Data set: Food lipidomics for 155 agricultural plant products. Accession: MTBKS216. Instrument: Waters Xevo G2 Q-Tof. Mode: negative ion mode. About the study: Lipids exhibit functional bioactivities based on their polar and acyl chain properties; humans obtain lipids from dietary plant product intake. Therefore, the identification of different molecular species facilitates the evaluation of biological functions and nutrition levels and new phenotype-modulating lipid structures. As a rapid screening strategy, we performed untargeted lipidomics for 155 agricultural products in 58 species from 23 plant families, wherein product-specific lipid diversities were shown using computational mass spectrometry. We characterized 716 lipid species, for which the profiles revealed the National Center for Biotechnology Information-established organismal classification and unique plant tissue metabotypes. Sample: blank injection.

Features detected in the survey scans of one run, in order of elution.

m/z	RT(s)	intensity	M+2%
219.848	824	9.1e1	-
230.767	824	3.1e2	-
160.839	824	2.9e2	-
205.937	824	2.4e2	-
251.995	824	1.6e2	-
230.971	825	2.5e2	-
280.813	825	2.4e2	-
232.762	825	3.2e2	-
322.714	825	2.1e2	-
113.002	825	9.3e1	-
232.766	825	2.9e2	-
146.937	825	2.9e2	-
144.880	826	3.9e2	-
228.980	826	3.5e2	-
106.038	826	1.7e2	-
128.035	826	9.5e1	-
136.860	826	4.0e2	-
189.856	826	3.2e2	-
210.897	826	2.0e2	-
168.904	826	1.4e2	-
274.745	826	1.4e2	-
178.979	827	2.3e2	-
256.959	827	1.2e2	-
136.855	827	1.6e2	-
162.837	827	2.5e2	-
206.967	827	1.8e2	-
234.760	827	2.6e2	-
232.763	827	2.1e2	-
184.917	827	2.0e2	-
203.935	827	1.8e2	-
276.740	827	1.7e2	-
136.863	828	1.4e2	-
182.954	828	2.9e2	-
160.841	828	2.4e2	-
189.852	828	1.6e2	-
251.999	828	1.1e2	-
142.881	828	2.7e2	-
168.889	828	1.4e2	-
146.964	828	1.3e2	-
134.039	828	9.9e1	-
